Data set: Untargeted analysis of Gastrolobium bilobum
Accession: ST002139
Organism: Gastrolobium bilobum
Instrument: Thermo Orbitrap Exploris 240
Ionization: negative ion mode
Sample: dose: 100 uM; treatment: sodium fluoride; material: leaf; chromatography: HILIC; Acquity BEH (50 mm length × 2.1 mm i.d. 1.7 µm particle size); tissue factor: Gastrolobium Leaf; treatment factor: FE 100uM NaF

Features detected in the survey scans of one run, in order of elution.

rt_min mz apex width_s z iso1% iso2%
0.17 219.950 8.1e4 1 - - -
0.17 523.279 7.9e4 1 - - -
0.17 511.328 6.4e4 1 - - -
0.17 572.453 5.8e4 1 - - -
0.17 306.110 5.4e4 1 - - -
0.17 382.333 5.5e5 1 1 20 -
0.17 325.184 4.6e5 1 1 17 -
0.17 283.264 3.4e5 1 - - -
0.17 580.339 3.2e5 1 1 41 -
0.17 195.139 2.6e5 1 - - -
0.17 189.932 1.8e5 3 - - -
0.17 528.088 1.8e5 1 - - -
0.17 530.086 1.7e5 1 - - -
0.17 277.184 1.7e5 1 - - -
0.17 372.304 1.4e5 1 - - -
0.17 265.148 1.4e5 2 - - -
0.17 399.323 1.3e5 1 - - -
0.17 339.200 1.2e5 1 - - -
0.17 346.120 1.2e5 1 - - -
0.17 384.165 1.1e5 1 - - -
0.17 353.201 1.1e5 1 - - -
0.17 556.458 1.0e5 1 - - -
0.17 305.216 1.0e5 1 - - -
0.17 291.927 9.8e4 1 - - -
0.17 537.294 8.7e4 2 - - -
0.17 332.012 8.3e4 1 - - -
0.17 635.367 7.4e4 1 - - -
0.17 437.256 7.3e4 1 - - -
0.17 225.150 6.0e4 2 - - -
0.17 395.190 5.6e4 1 - - -
0.17 401.158 5.4e4 1 - - -
0.17 311.169 5.9e5 1 1 19 -
0.17 223.134 5.8e5 1 1 14 -
0.17 536.987 5.3e5 1 1 26 74
0.17 80.975 3.5e5 1 - - -
0.17 297.153 3.1e5 1 - - -
0.17 383.190 2.7e5 1 1 35 -
0.17 291.135 2.0e5 1 - - -
0.17 596.334 1.9e5 1 1 38 -
0.17 82.972 1.6e5 1 - - -
0.17 395.244 1.6e5 1 - - -
0.17 192.929 1.6e5 3 - - -
0.17 60.780 1.5e5 1 - - -
0.17 477.254 1.4e5 1 - - -
0.17 379.195 1.4e5 1 - - -
0.17 80.917 1.3e5 1 - - -
0.17 291.200 1.3e5 2 - - -
0.17 216.088 1.3e5 2 - - -
0.17 501.068 1.2e5 1 - - -
0.17 503.066 1.2e5 1 - - -
0.17 165.019 1.0e5 2 - - -
0.17 211.134 9.9e4 1 - - -
0.17 393.196 9.9e4 1 - - -
0.17 194.082 9.3e4 1 - - -
0.17 263.165 8.6e4 1 - - -
0.17 194.976 8.1e4 1 - - -
0.17 146.923 8.0e4 3 - - -
0.17 294.135 7.8e4 1 - - -
0.17 371.259 7.3e4 1 - - -
0.17 60.558 6.4e4 1 - - -
0.17 410.291 3.6e5 1 1 30 -
0.17 277.145 3.2e5 1 - - -
0.17 403.307 3.1e5 1 - - -
0.17 534.989 2.8e5 1 1 21 -
0.17 355.158 2.5e5 1 1 21 -
0.17 564.006 2.4e5 1 1 20 38
0.17 261.098 2.1e5 1 - - -
0.17 683.262 1.9e5 1 - - -
0.17 400.263 1.5e5 1 - - -
0.17 297.243 1.4e5 1 - - -
0.17 440.224 1.4e5 1 - - -
0.17 386.283 1.4e5 1 - - -
0.17 364.286 1.1e5 1 - - -
0.17 562.008 1.1e5 1 - - -
0.17 317.212 1.1e5 1 - - -
0.17 284.046 1.1e5 0 - - -
0.17 145.931 7.8e4 2 - - -
0.17 171.103 7.7e4 1 - - -
0.17 419.203 7.6e4 1 - - -
0.17 395.207 7.5e4 1 - - -
0.17 341.233 7.4e4 2 - - -
0.17 199.007 6.4e4 1 - - -
0.17 434.305 6.1e4 1 - - -
0.17 329.118 5.6e4 1 - - -
0.18 398.327 4.9e5 1 - - -
0.18 443.313 4.5e5 1 1 30 -
0.18 397.307 4.3e5 1 1 24 -
0.18 395.292 3.4e5 1 1 29 -
0.18 285.909 2.3e5 3 - - -
0.18 355.176 2.2e5 1 1 19 -
0.18 393.278 1.9e5 1 - - -
0.18 457.264 1.8e5 1 1 40 -
0.18 377.197 1.7e5 1 - - -
0.18 298.120 1.6e5 1 - - -
0.18 685.260 1.5e5 1 - - -
0.18 142.929 1.5e5 3 - - -
0.18 63.993 1.4e5 2 - - -
0.18 396.312 1.4e5 1 - - -
0.18 280.156 9.2e4 2 - - -
0.18 62.985 9.2e4 2 - - -
0.18 446.222 8.8e4 1 - - -
0.18 325.145 8.2e4 1 - - -
0.18 102.932 7.8e4 2 - - -
0.18 337.214 7.6e4 1 - - -
0.18 271.083 7.3e4 1 - - -
0.18 466.365 6.0e4 1 - - -
0.18 366.302 5.7e4 1 - - -
0.18 469.317 5.2e4 1 - - -
0.18 460.303 4.5e5 1 1 21 -
0.18 427.281 3.6e5 1 1 22 -
0.18 433.284 2.9e5 1 1 21 30
0.18 325.166 2.5e5 1 1 20 -
0.18 239.093 2.5e5 1 - - -
0.18 413.302 2.2e5 1 - - -
0.18 300.040 1.6e5 1 - - -
0.18 211.098 1.6e5 1 - - -
0.18 263.946 1.1e5 0 - - -
0.18 171.066 1.1e5 2 - - -
0.18 386.292 1.1e5 1 - - -
0.18 341.197 1.1e5 1 - - -
0.18 179.998 9.8e4 1 - - -
0.18 422.286 9.6e4 1 - - -
0.18 313.165 8.1e4 2 - - -
0.18 323.223 8.1e4 1 - - -
0.18 317.176 7.6e4 1 - - -
0.18 397.206 7.0e4 2 - - -
0.18 177.092 6.9e4 1 - - -
0.18 280.119 6.6e4 1 - - -
0.18 459.203 6.6e4 1 - - -
0.18 298.156 5.7e4 1 - - -
0.18 335.052 5.5e4 1 - - -
0.18 371.171 5.4e4 1 - - -
0.18 418.273 5.0e5 1 1 36 32
0.18 403.281 2.7e5 1 - - -
0.18 420.289 2.5e5 2 - - -
0.18 293.151 2.2e5 1 1 14 -
0.18 353.161 2.0e5 1 - - -
0.18 376.263 1.4e5 1 - - -
0.18 152.035 1.4e5 1 - - -
0.18 395.176 1.1e5 1 - - -
0.18 167.837 1.1e5 2 - - -
0.18 439.307 1.0e5 1 - - -
0.18 458.288 9.5e4 1 - - -
0.18 387.287 8.3e4 1 - - -
0.18 432.271 7.6e4 1 - - -
0.18 236.953 7.1e4 1 - - -
0.18 356.146 6.8e4 1 - - -
0.18 371.154 6.5e4 1 - - -
0.18 275.165 6.5e4 1 - - -
0.18 307.155 5.9e4 1 - - -
0.18 138.020 5.0e5 1 - - -
0.18 385.296 3.0e5 1 - - -
0.18 311.223 2.9e5 1 - - -
0.18 384.215 2.1e5 1 1 29 -
0.18 430.301 1.9e5 1 - - -
0.18 281.140 1.7e5 1 - - -
0.18 309.207 1.6e5 1 - - -
0.18 220.098 1.4e5 1 - - -
0.18 307.193 1.3e5 3 - - -
0.18 325.202 1.2e5 1 - - -
0.18 444.297 1.2e5 1 - - -
0.18 380.281 1.2e5 1 - - -
0.18 385.235 1.1e5 1 - - -
0.18 165.031 1.1e5 1 - - -
0.18 411.348 1.0e5 1 - - -
0.18 453.359 7.0e4 1 - - -
0.18 187.098 6.6e4 2 - - -
0.18 224.166 5.8e4 1 - - -
0.18 431.170 6.0e5 0 1 28 -
0.18 473.283 3.9e5 1 1 50 -
0.18 311.150 3.3e5 1 - - -
0.18 295.155 3.2e5 1 - - -
0.18 501.269 3.1e5 1 1 26 -
0.18 421.141 3.0e5 1 1 31 24
0.18 283.192 1.4e5 1 - - -
0.18 425.327 1.1e5 1 - - -
0.18 327.181 1.1e5 1 - - -
0.18 455.264 9.9e4 1 - - -
0.18 297.171 9.4e4 1 - - -
0.18 341.161 8.1e4 1 - - -
0.18 210.077 7.9e4 1 - - -
0.18 238.072 7.6e4 1 - - -
0.18 249.942 7.6e4 2 - - -
0.18 231.947 6.4e4 2 - - -
0.18 285.171 6.4e4 1 - - -
0.18 267.953 6.2e4 2 - - -
0.18 327.145 5.8e4 1 - - -
0.18 165.979 5.4e4 1 - - -
0.18 185.947 5.3e4 3 - - -
0.19 271.228 2.7e5 1 1 14 -
0.19 335.223 2.7e5 1 1 17 -
0.19 403.208 2.3e5 1 - - -
0.19 377.230 1.7e5 1 - - -
0.19 394.220 1.5e5 1 - - -
0.19 241.145 1.4e5 2 - - -
0.19 376.188 1.4e5 1 - - -
0.19 400.271 1.2e5 1 - - -
0.19 401.230 1.2e5 1 - - -
0.19 518.259 1.2e5 1 - - -
0.19 384.275 9.6e4 1 - - -
0.19 405.205 9.3e4 1 - - -
0.19 297.207 7.9e4 1 - - -
0.19 281.176 7.8e4 1 - - -
0.19 426.286 7.4e4 2 - - -
0.19 351.219 7.2e4 2 - - -
0.19 283.155 7.1e4 2 - - -
0.19 442.281 7.1e4 1 - - -
0.19 379.212 6.2e4 1 - - -
0.19 430.227 5.4e5 1 1 28 -
0.19 432.333 3.9e5 1 - - -
0.19 240.161 3.6e5 1 1 15 -
0.19 309.171 2.9e5 1 1 17 -
0.19 418.220 2.6e5 1 1 26 -
0.19 121.030 2.6e5 1 - - -
0.19 333.207 1.8e5 1 - - -
0.19 247.119 1.7e5 1 - - -
0.19 313.239 1.7e5 2 1 21 -
0.19 401.266 1.5e5 1 - - -
0.19 422.304 1.4e5 1 - - -
0.19 417.261 1.4e5 1 - - -
0.19 255.160 1.3e5 1 - - -
0.19 129.976 1.3e5 2 - - -
0.19 443.276 1.1e5 1 - - -
0.19 499.172 1.0e5 1 - - -
0.19 449.279 1.0e5 1 - - -
0.19 169.051 9.0e4 1 - - -
0.19 257.139 8.2e4 1 - - -
0.19 102.957 7.1e4 2 - - -
0.19 267.160 6.6e4 1 - - -
0.19 312.226 6.5e4 1 - - -
0.19 349.867 6.5e4 2 - - -
0.19 336.859 6.3e4 1 - - -
0.19 207.103 6.1e4 2 - - -
0.19 357.228 5.9e4 1 - - -
0.19 267.124 5.8e4 2 - - -
0.19 271.155 5.7e4 1 - - -
0.19 416.204 5.6e4 1 - - -
0.19 337.173 5.7e5 1 - - -
0.19 299.150 5.2e5 1 1 20 -
0.19 209.155 5.1e5 1 1 20 -
0.19 433.328 4.9e5 1 1 24 -
0.19 446.312 4.7e5 1 - - -
0.19 320.183 4.5e5 1 - - -
0.19 476.298 4.3e5 1 1 27 -
0.19 416.338 4.0e5 1 1 29 -
0.19 449.324 3.8e5 1 1 28 -
0.19 274.177 3.7e5 1 - - -
0.19 200.104 2.2e5 1 - - -
0.19 406.309 1.5e5 1 - - -
0.19 316.140 1.5e5 1 - - -
0.19 310.154 1.5e5 1 - - -
0.19 321.131 1.4e5 1 - - -
0.19 229.181 9.2e4 1 - - -
0.19 434.215 9.0e4 1 - - -
0.19 203.104 8.2e4 1 - - -
0.19 492.293 8.1e4 1 - - -
0.19 199.061 7.1e4 1 - - -
0.19 176.035 5.5e4 1 - - -
0.19 463.303 6.6e5 1 1 24 -
0.19 219.099 5.8e5 1 - - -
0.19 165.056 3.7e5 1 - - -
0.19 233.103 2.4e5 1 - - -
0.19 99.020 2.2e5 1 - - -
0.19 427.245 2.0e5 1 - - -
0.19 436.284 1.9e5 2 1 34 49
0.19 356.172 1.4e5 1 - - -
0.19 421.292 1.1e5 1 - - -
0.19 353.070 9.2e4 1 - - -
0.19 382.073 9.0e4 1 - - -
0.19 479.298 8.6e4 1 - - -
0.19 241.039 7.9e4 1 - - -
0.19 399.075 7.3e4 1 - - -
0.19 245.067 5.2e4 1 - - -
0.20 421.227 9.4e4 1 - - -
0.20 289.121 9.1e4 1 - - -
0.20 209.070 7.7e4 1 - - -
0.20 323.187 6.1e4 2 - - -
0.20 313.202 4.8e5 1 1 17 -
0.20 483.162 1.6e5 1 - - -
0.20 466.172 1.6e5 1 1 31 -
0.20 407.253 1.5e5 1 - - -
0.20 439.191 1.1e5 1 - - -
0.20 485.196 6.9e4 1 - - -
0.20 453.259 2.6e5 1 - - -
0.20 475.071 1.6e5 1 1 22 -
0.20 321.210 1.3e5 1 - - -
0.20 477.282 1.1e5 2 - - -
0.20 227.058 8.4e4 4 - - -
0.20 112.937 6.3e4 1 - - -
0.20 316.177 5.9e4 1 - - -
0.20 483.103 6.3e5 1 1 23 99
0.20 315.254 3.4e5 1 1 19 -
0.20 331.188 3.3e5 1 1 14 -
0.20 183.005 3.1e5 1 - - -
0.20 502.090 2.8e5 1 - - -
0.20 500.092 2.8e5 1 - - -
0.20 135.971 2.4e5 1 - - -
0.20 186.920 2.2e5 1 - - -
0.20 227.129 1.9e5 2 - - -
0.20 303.156 1.3e5 1 - - -
0.20 320.146 1.2e5 1 - - -
0.20 473.074 1.1e5 1 - - -
0.20 333.167 1.1e5 1 - - -
0.20 195.066 1.1e5 1 - - -
0.20 435.271 8.7e4 2 - - -
0.20 382.185 8.6e4 1 - - -
0.20 285.134 8.2e4 2 - - -
0.20 319.188 6.3e4 2 - - -
0.20 439.153 6.2e4 1 - - -
0.20 236.068 6.0e4 1 - - -
0.20 188.916 5.8e4 1 - - -
0.21 249.150 4.9e5 1 1 19 -
0.21 216.099 3.3e5 1 - - -
0.21 279.095 2.7e5 1 - - -
0.21 495.257 2.1e5 1 1 26 35
0.21 337.205 1.0e5 1 - - -
0.21 330.092 9.7e4 1 - - -
0.21 378.250 9.6e4 1 - - -
0.21 321.168 8.1e4 1 - - -
0.21 458.272 7.6e4 1 - - -
0.21 270.073 6.0e4 1 - - -
0.21 136.892 5.8e4 3 - - -
0.21 304.169 5.6e4 1 - - -
0.21 82.972 5.3e4 1 - - -
0.21 153.019 6.3e5 1 1 12 -
0.21 51.031 1.4e5 1 - - -
0.21 420.236 1.4e5 1 - - -
0.21 239.056 1.1e5 1 - - -
0.21 207.077 1.0e5 1 - - -
0.21 527.268 9.0e4 1 - - -
0.21 319.151 8.0e4 1 - - -
0.21 388.161 5.8e4 1 - - -
0.21 173.009 4.5e5 1 1 8 -
0.21 235.997 3.7e5 1 - - -
0.21 200.020 3.2e5 1 - - -
0.21 117.019 2.8e5 1 - - -
0.21 259.003 2.4e5 1 - - -
0.21 279.164 2.0e5 1 - - -
0.21 134.895 1.4e5 4 - - -
0.21 237.994 1.1e5 1 - - -
0.21 332.022 1.1e5 1 - - -
0.21 364.010 9.1e4 1 - - -
0.21 393.197 7.4e4 1 - - -
0.21 621.347 6.1e4 1 - - -
0.21 361.106 5.5e4 1 - - -
0.21 299.186 2.7e5 1 1 18 -
0.21 57.976 2.2e5 1 - - -
0.21 254.176 2.1e5 1 - - -
0.21 155.874 1.5e5 1 - - -
0.21 158.925 1.4e5 1 - - -
0.21 285.207 1.4e5 1 - - -
0.21 72.993 7.1e4 1 - - -
0.21 157.872 6.9e4 1 - - -
0.21 345.132 6.2e4 1 - - -
0.22 225.017 3.1e5 1 - - -
0.22 213.113 1.0e5 1 - - -
0.22 465.319 5.4e4 1 - - -
0.22 285.244 3.1e5 1 1 20 -
0.22 472.249 2.9e5 1 1 30 -
0.22 271.191 2.0e5 1 1 18 -
0.22 250.006 1.3e5 1 - - -
0.22 455.259 1.1e5 1 - - -
0.22 409.253 1.0e5 1 - - -
0.22 381.231 6.9e4 1 - - -
0.22 329.234 3.7e5 1 1 24 -
0.22 211.061 1.9e5 1 - - -
0.22 270.207 1.4e5 1 - - -
0.22 499.328 9.9e4 1 - - -
0.22 180.900 8.1e4 2 - - -
0.22 271.228 1.7e5 1 - - -
0.22 267.160 1.6e5 1 - - -
0.22 308.121 1.3e5 1 - - -
0.22 201.150 1.2e5 1 - - -
0.22 497.311 7.6e4 1 - - -
0.23 243.197 4.8e5 1 1 14 -
0.23 257.176 3.6e5 1 1 13 -
0.23 115.015 2.5e5 1 - - -
0.23 141.092 1.6e5 1 - - -
0.23 199.098 1.2e5 1 - - -
0.23 207.919 1.1e5 3 - - -
0.23 353.200 1.0e5 1 - - -
0.23 159.066 9.4e4 1 - - -
0.23 213.880 8.8e4 2 - - -
0.23 343.214 6.8e4 1 - - -
0.23 426.175 6.6e4 1 - - -
0.23 146.966 5.0e5 2 - - -
0.23 211.098 4.4e5 1 1 15 -
0.23 404.193 4.1e5 1 1 23 -
0.23 349.210 2.0e5 1 - - -
0.23 366.200 1.6e5 1 - - -
0.23 327.218 1.5e5 2 1 21 -
0.23 129.936 1.3e5 4 - - -
0.23 169.834 1.2e5 2 - - -
0.23 455.190 1.2e5 1 - - -
0.23 363.179 9.6e4 1 - - -
0.23 257.212 9.6e4 1 - - -
0.23 424.119 7.1e4 1 - - -
0.23 441.122 6.6e4 1 - - -
0.23 257.103 6.0e4 1 - - -
0.23 285.007 5.9e4 1 - - -
